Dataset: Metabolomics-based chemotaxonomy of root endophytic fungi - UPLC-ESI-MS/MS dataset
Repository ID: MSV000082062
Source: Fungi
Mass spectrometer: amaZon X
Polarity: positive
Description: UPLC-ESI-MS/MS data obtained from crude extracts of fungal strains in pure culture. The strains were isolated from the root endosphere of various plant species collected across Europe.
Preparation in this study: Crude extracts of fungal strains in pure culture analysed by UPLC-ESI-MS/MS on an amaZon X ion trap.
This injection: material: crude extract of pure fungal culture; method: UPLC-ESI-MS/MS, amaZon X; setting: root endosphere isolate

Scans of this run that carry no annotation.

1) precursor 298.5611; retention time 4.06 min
137.1151:9 153.0807:7 165.0462:3 180.0565:41 182.0611:2 226.1780:3 256.9473:3 279.1093:18 280.0547:100 281.0775:9

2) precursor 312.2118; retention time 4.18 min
145.0137:71 177.0061:100 188.0168:85 194.9807:45 279.0154:56 287.0008:47 292.0511:69 293.0466:75 294.1252:47 295.0385:53

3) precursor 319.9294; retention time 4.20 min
258.1444:14 259.1078:34 272.0190:22 275.0568:18 283.0899:20 290.0771:62 300.1530:67 301.0556:100 302.0624:60 303.0591:16

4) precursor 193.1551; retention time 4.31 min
113.1468:35 135.0845:34 147.9591:45 149.0409:100 163.9681:71 165.1345:38 173.1076:32 174.0086:64 175.0842:54 182.9908:32

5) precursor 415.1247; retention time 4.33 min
133.0950:22 301.1382:20 354.0191:26 368.0868:36 383.0283:34 387.0865:23 395.1316:80 396.1158:100 397.1859:100 398.1374:37

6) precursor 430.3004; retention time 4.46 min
267.1135:29 303.0284:53 310.1359:31 383.1006:25 388.0703:32 398.2022:40 411.0042:100 411.1939:28 412.1640:66 413.3023:67

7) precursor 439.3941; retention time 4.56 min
181.0347:51 236.1049:31 253.9899:19 281.1017:92 310.9649:19 321.0418:20 329.0644:22 403.1348:24 421.1472:100 422.1601:41

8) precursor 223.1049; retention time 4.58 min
147.0843:100 163.0921:35 175.0459:87 179.0807:65 195.1151:33 202.8715:92 203.9939:46 205.0281:99 207.0217:40 208.1025:37

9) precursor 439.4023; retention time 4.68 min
181.0026:60 236.1075:29 254.1269:38 281.1196:56 311.0327:48 321.0324:47 329.0664:34 339.0492:42 421.1344:100 422.1293:83

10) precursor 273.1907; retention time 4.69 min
190.1155:22 199.1201:45 235.1620:20 244.0528:22 253.0286:42 253.2665:65 253.9591:64 254.2363:47 255.0975:100 259.0805:38

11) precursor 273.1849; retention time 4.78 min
193.1300:10 211.0417:17 226.0799:15 227.0539:12 244.0223:21 244.9960:12 253.0826:100 254.1546:50 255.0343:30 271.3345:12

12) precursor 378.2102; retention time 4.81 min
258.0524:27 276.1586:25 333.1464:24 334.1032:74 345.0805:26 358.1290:48 359.0423:100 359.2493:24 360.1078:46 361.0807:23

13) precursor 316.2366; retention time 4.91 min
138.0757:4 164.0298:10 165.0559:11 182.0725:100 183.0422:8 236.1439:26 237.1120:3 280.0105:11 297.1199:3

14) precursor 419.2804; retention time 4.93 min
219.0727:4 249.0239:41 250.0987:3 355.0720:11 356.0774:5 371.1273:4 389.1402:4 400.1823:6 401.1155:100 402.1548:23

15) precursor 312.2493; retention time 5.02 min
117.0510:11 142.9968:18 145.0323:100 162.0475:17 177.0250:85 188.0424:33 218.0155:25 267.0117:10 294.0172:12 295.0240:17

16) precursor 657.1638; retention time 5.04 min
486.0795:6 504.0599:6 619.1436:2 621.1370:12 622.1119:6 637.1973:3 638.1710:3 639.1662:100 640.0904:26

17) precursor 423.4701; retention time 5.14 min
170.0428:48 181.0363:21 236.0970:21 281.1006:51 295.0342:69 313.0392:36 379.1788:18 387.1685:21 405.1621:100 406.1742:54

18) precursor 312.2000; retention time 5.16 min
145.0934:77 163.0394:48 164.9643:59 177.0170:64 218.0346:54 280.1053:100 281.0408:51 292.0425:53 293.0595:56 295.0346:42

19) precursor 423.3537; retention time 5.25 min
170.0176:32 181.0267:14 236.0580:13 281.0961:36 295.0247:45 296.0370:16 313.0478:25 404.1382:30 405.1497:100 406.1507:31

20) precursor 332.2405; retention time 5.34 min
180.0206:8 196.0341:5 214.0048:5 296.1180:100 297.1364:21 314.0534:10 315.0601:4

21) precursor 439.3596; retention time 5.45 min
181.0481:62 236.1458:42 254.0729:20 281.1397:92 282.1099:16 311.0594:17 339.0842:32 421.1721:100 422.1823:92 423.1423:19

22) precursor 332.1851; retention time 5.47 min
180.0441:15 214.0183:9 283.0627:17 294.0403:8 295.2023:17 296.1140:100 297.0831:8 312.1097:24 313.1575:35 314.0507:24

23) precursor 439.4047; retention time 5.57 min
181.0549:30 236.0876:36 281.1240:72 321.1205:15 322.1315:20 403.1661:23 420.0723:17 421.1889:95 422.1598:100 423.2129:43

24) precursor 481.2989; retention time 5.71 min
228.0318:29 327.0735:14 336.2145:8 352.0364:9 353.0114:20 371.0316:16 445.1704:7 462.1302:28 463.1459:100 464.1805:32

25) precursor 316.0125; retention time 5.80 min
180.0689:12 182.0688:7 198.0303:29 214.0283:7 251.0815:5 269.0905:73 270.1177:7 280.0979:5 298.0994:100 299.0752:12

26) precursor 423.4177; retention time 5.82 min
170.0686:28 181.0694:71 281.0875:80 282.1204:23 295.0253:36 313.0349:92 323.1024:34 405.1643:100 406.1943:41 407.1386:27

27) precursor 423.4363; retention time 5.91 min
170.0760:42 181.0223:33 236.1201:17 254.1283:16 281.1182:69 295.0201:32 379.1643:53 387.1645:17 405.1711:100 406.2007:48

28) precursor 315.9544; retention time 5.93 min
151.0179:89 180.0093:33 198.0157:57 200.0413:12 214.0461:26 255.0967:20 269.1088:55 296.0848:40 297.0698:17 298.0964:100

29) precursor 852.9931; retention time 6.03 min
380.3249:3 398.3475:22 399.2747:2 560.3900:4 706.4369:100 707.3975:42 708.4033:12

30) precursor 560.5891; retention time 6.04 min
197.0531:4 340.2339:7 366.3022:6 367.2714:7 380.3504:28 381.3477:14 398.3470:100 399.3351:19 470.3691:5 543.0231:4

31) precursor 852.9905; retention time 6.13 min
380.3027:5 398.3337:23 399.3360:7 560.3943:3 706.4435:100 707.3934:50 708.4470:9

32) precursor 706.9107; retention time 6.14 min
366.2762:3 376.1223:9 380.3046:6 381.3210:3 398.3194:56 399.3060:17 400.2735:3 560.3538:100 561.3665:39 562.3597:5

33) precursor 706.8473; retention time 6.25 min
374.1305:25 392.0749:12 398.3130:49 399.3436:21 560.3594:100 561.2988:26 562.3008:12 642.1846:15 643.1329:11 669.1893:11

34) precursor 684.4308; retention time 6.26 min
354.1142:37 362.9230:38 368.1317:34 378.9226:45 384.1697:43 394.0056:42 410.9673:97 427.9844:44 428.8943:48 548.0233:100

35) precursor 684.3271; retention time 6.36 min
336.1255:8 337.1432:12 338.1258:35 368.1364:100 369.1227:17 649.2280:5 651.0745:5 653.1128:8 666.1487:6 667.1679:7

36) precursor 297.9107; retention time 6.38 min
169.9954:12 180.0409:37 184.0127:73 198.0772:15 211.9943:19 252.0921:14 254.1177:18 278.1201:21 279.2227:24 280.0748:100

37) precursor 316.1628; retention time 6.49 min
161.9688:83 191.9824:100 193.0011:7 212.0181:8 214.0175:7 284.1702:10 285.0152:17 285.9954:8 296.1074:25 302.1346:8

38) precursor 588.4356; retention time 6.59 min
331.9474:64 332.9355:100 333.9151:23 370.9253:5 443.0604:14 444.0499:5 460.0282:7 461.0538:48 462.0398:13 553.1571:6

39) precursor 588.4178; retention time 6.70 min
290.0322:9 320.1152:9 331.9424:65 332.9009:100 333.9080:11 443.1113:23 461.0236:34 554.1216:14 571.2405:9 572.2014:14

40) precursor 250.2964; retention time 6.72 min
124.0378:13 138.0048:63 149.9964:100 152.0791:14 166.0289:19 194.1190:14 221.9978:8 231.0623:9 232.1055:23 233.1001:10

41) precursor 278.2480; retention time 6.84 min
159.0803:19 177.0877:20 200.0731:27 204.0523:56 205.0501:52 218.0771:33 228.0639:35 229.0649:33 246.0753:72 247.0725:100

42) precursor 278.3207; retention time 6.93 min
177.0422:35 200.0416:33 204.0599:46 205.0272:43 218.0703:38 228.0945:36 229.0209:43 246.0440:98 247.0421:100 260.0455:26

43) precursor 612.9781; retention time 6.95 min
250.0658:11 280.0354:21 310.1668:18 316.1024:12 318.0895:100 319.0748:21 328.1021:89 329.0826:12 593.0604:18 595.1688:20

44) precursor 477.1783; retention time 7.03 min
207.0775:9 283.0779:7 301.1331:29 423.2279:9 441.2721:49 442.3003:17 457.2742:7 458.1790:13 459.2845:100 460.2407:20

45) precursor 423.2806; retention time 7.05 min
220.0543:46 267.1406:40 281.0909:25 283.1126:25 335.1621:24 387.2199:27 403.2564:28 404.2165:51 405.2083:100 406.1796:35

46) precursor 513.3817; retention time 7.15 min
317.0713:28 387.1723:100 388.1784:26 443.1366:15 455.1775:8 482.1807:7 494.1805:9 495.1894:10 496.1860:6 497.2343:6

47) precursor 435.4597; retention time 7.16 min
179.1150:59 277.1478:20 363.1819:67 377.1520:30 389.2283:32 399.1921:50 400.1525:22 407.1862:57 417.2373:100 418.1764:54

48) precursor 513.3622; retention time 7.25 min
317.0824:26 387.1896:100 388.1993:21 403.2262:27 453.1963:18 493.2571:19 494.2290:31 495.1932:20 496.1890:22 497.1329:18

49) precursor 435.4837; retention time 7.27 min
179.1346:20 277.1676:15 363.2458:25 389.1868:16 399.1764:31 403.1588:15 407.2246:23 416.1937:100 417.2090:94 418.2299:27

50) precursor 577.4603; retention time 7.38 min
179.9962:18 196.0225:16 280.0901:100 427.0839:14 429.0515:14 443.1576:18 459.2094:72 541.1725:16 558.9838:25 559.2151:28

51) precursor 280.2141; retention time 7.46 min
120.0878:3 148.0085:4 150.0684:3 153.0371:11 180.0327:100 181.0013:7 182.0471:10 252.1127:4

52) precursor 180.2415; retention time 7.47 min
120.0004:35 122.9600:10 148.1465:10 153.0203:100

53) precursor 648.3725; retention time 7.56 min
311.9502:5 333.9879:8 334.9690:17 361.9673:9 362.9419:6 364.9616:15 389.9584:7 391.9449:100 392.9485:26 393.9249:4

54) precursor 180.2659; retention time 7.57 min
108.1111:13 119.9020:17 120.0533:7 122.0841:7 123.0836:14 148.0166:27 149.8965:17 153.0794:100 166.1156:9

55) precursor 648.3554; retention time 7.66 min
332.9132:6 333.9628:7 334.9943:28 335.9422:6 361.9932:12 362.9800:15 364.9908:20 389.9714:9 391.9433:100 392.9247:29

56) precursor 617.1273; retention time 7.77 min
290.0908:11 320.1020:100 321.1369:21 466.6690:3 491.1432:2

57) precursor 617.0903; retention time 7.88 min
290.1197:11 318.1086:60 319.1228:9 320.0876:100 321.1281:17 465.7090:2 466.1746:3 466.6710:4 491.0964:2

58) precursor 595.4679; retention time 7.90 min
250.1189:26 280.0648:32 298.0729:23 310.1296:66 328.1404:63 459.1702:14 477.2110:42 559.2281:29 577.2042:100 578.1420:22

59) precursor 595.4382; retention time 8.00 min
298.1076:17 328.1229:33 459.1529:20 477.1765:45 479.2087:37 495.1606:70 545.1692:20 559.2094:22 577.2440:100 578.2025:25

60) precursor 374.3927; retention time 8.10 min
141.0094:5 156.0697:16 158.1465:18 184.0758:7 185.0634:12 202.0580:85 203.0447:79 204.0125:12 357.1141:100 358.1164:21

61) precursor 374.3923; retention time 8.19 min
156.0753:15 158.0677:14 185.0123:10 202.0408:77 203.0379:71 204.0035:7 355.2130:5 356.2098:7 357.1102:100 358.1056:20

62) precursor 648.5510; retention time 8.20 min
290.0877:9 333.9396:10 334.9809:19 361.9153:9 364.9441:18 391.9737:100 392.9295:29 519.1079:10 520.0385:12 521.0554:9

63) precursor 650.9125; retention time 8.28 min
290.1249:100 320.1109:35 328.1615:31 391.9684:37 392.9360:53 489.0688:75 490.0874:25 573.2289:46 617.1453:54 631.1978:26

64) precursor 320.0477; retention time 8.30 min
162.0291:17 189.9950:9 231.0773:17 266.9902:9 283.0721:31 284.1370:5 290.0822:100 291.0328:8 301.1121:48 302.1279:8

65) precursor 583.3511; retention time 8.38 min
198.0790:3 298.1053:100 299.1235:16 316.1085:4 429.1095:3 447.2495:3 465.1002:4 547.2168:13 548.1833:3 565.2419:11

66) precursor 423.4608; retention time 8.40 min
277.0723:43 295.0612:100 304.0485:27 335.1816:20 351.1280:80 369.1618:91 391.1157:29 403.3607:22 405.2740:91 407.1591:33

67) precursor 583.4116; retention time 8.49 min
298.1205:100 299.1605:15 316.1242:5 465.1480:5 547.1570:17 548.2003:9 564.2275:6 565.1683:19 566.2313:8 567.2408:6

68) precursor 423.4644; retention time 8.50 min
265.1345:17 279.1617:10 281.1093:11 283.1796:11 335.1168:13 369.1011:11 387.2637:10 404.1958:14 405.2354:100 406.2591:33

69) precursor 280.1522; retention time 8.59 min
148.0448:4 150.0024:3 153.0285:12 154.0046:3 178.1362:3 180.0268:100 182.0555:17 184.0349:4 230.0528:3 248.0885:3

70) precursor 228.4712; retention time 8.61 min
123.0838:26 166.9617:100 167.9591:54 172.0841:21 181.1158:27 182.1157:15 183.0106:51 183.8955:13 191.1154:26 209.1774:23

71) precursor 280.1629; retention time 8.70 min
147.9970:5 153.0120:12 154.0017:3 180.0269:100 181.0833:3 182.0287:12 230.1374:3 248.0761:6 252.0914:5 261.1010:4

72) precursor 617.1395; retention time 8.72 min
290.0979:11 293.1465:3 320.0729:100 321.0800:14 348.0942:2 489.0578:7 490.1302:2

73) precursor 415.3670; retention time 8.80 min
119.0845:100 120.0985:15 126.9788:10 133.0646:17 151.0851:5 247.0245:5 277.0333:15 279.0157:6 295.0244:32 397.1770:20

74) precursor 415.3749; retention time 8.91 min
119.0868:100 120.0598:11 133.0529:17 151.0317:8 259.0250:7 277.0479:7 279.0833:9 295.0588:28 396.8431:7 397.1233:14

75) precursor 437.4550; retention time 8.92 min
225.0753:23 263.0748:11 303.0773:100 373.1598:12 385.1566:12 396.8612:19 402.1771:11 419.2650:30 420.2476:10 421.2676:16

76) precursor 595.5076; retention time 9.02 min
445.1875:10 459.1693:26 477.2006:13 515.2292:9 545.2565:39 546.2719:21 559.2639:23 560.2036:8 577.2416:100 578.2190:30

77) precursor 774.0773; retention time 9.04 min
424.1941:9 437.1377:100 475.1389:11 476.0820:11 477.1699:10 740.2299:9 743.1945:9 754.3297:18 755.3077:15 756.3024:17

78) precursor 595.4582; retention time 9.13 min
250.1143:17 328.1218:100 537.2204:15 545.2188:20 550.2057:26 559.1962:43 561.3691:15 568.1681:23 576.1951:19 577.2327:50

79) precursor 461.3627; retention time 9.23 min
189.1102:4 207.0008:6 283.1440:5 285.1712:6 299.1345:3 383.2483:3 425.2856:29 426.3165:11 443.2884:100 444.2695:25

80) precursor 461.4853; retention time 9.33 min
189.0820:7 207.0509:7 285.1112:5 299.1005:6 425.2761:25 426.3124:12 442.2115:10 443.2696:100 444.2648:44 445.2892:6

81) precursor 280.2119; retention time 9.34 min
148.0176:3 153.0361:12 180.0167:100 181.0027:7 181.9894:14 205.0412:7 220.0459:3 231.1078:3 252.0885:3 263.0071:6

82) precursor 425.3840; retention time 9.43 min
199.1640:12 211.1279:63 225.0840:12 241.1708:13 251.1211:17 267.1052:10 269.1371:100 270.1326:16 389.2305:12 407.2633:45

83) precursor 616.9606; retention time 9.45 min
290.0896:11 318.1757:5 320.0950:100 321.0428:11 579.1935:3 580.0077:2 583.2763:3 585.1921:3 597.2124:5 599.2112:4

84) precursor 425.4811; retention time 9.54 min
211.1318:59 225.1330:37 243.0845:32 269.1478:61 337.2001:89 396.3093:43 406.2336:35 407.2655:100 408.2707:46 409.3079:22

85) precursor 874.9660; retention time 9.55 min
549.2524:100 550.2467:24 628.2250:23 730.3508:20 756.3864:28 838.3375:35 842.4751:27 843.3673:23 856.3803:76 857.3924:32

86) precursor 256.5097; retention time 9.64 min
144.0222:22 152.8029:45 157.0843:40 163.1160:49 171.1221:95 183.0186:71 185.0850:45 195.9970:20 219.2303:58 237.2881:100

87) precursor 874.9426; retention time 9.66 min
549.2404:40 730.3184:63 756.2813:83 774.3706:24 836.3954:17 838.3715:53 842.3992:18 847.4080:17 854.3542:19 856.4246:100

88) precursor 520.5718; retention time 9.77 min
184.0675:100 185.0449:5 502.3030:95 503.2523:21 503.4938:3 504.3458:4

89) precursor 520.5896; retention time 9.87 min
184.0546:100 185.1065:6 415.7751:3 416.2986:3 432.1640:3 476.1793:3 502.2831:63 503.1693:11 503.3756:10 504.3033:7

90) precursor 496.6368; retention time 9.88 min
236.1496:13 478.3537:100 479.3249:31 480.2921:4

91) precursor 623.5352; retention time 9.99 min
293.1922:20 299.1150:14 349.0936:100 419.1766:64 469.1427:90 477.1262:10 592.1857:13 604.3821:16 606.2638:14 621.3738:35

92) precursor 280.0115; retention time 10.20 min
148.0899:15 153.0302:17 154.0788:9 180.0194:100 182.0449:14 242.1502:11 243.1322:15 248.0483:9 260.1629:13 261.1520:11

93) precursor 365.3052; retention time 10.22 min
243.0511:100 255.9283:10 287.1505:12 311.9593:9 336.0210:8 345.1700:15 346.1495:9 347.0449:13 348.1661:36 349.0786:9

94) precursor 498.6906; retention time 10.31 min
236.0919:14 480.3511:100 481.3438:38 482.3394:7

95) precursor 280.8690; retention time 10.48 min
148.0092:4 149.0021:26 150.0117:4 153.0492:11 180.0342:100 181.0504:5 182.0654:7 204.9657:16 249.0660:4 261.2585:4

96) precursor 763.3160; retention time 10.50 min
317.1618:41 320.1134:28 465.2480:100 466.2209:62 691.3039:40 719.3286:84 721.4376:29 743.3914:47 745.2128:38 746.5084:32

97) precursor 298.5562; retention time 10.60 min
119.9274:4 178.9381:5 180.0262:56 180.9502:7 243.1135:3 264.2402:3 278.8926:3 279.2729:15 280.0603:100 281.0770:27

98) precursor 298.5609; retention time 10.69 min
153.0662:3 180.0422:54 181.0349:6 182.0248:5 280.0324:100 281.0165:13

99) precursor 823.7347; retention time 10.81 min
423.2107:41 477.2488:22 569.2313:54 623.2568:100 624.2458:29 677.3109:42 695.3158:28 751.2927:52 769.3453:72 770.3014:24

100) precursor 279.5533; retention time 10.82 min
153.1156:39 165.0841:45 180.0521:100 181.9590:42 230.2091:35 251.9507:74
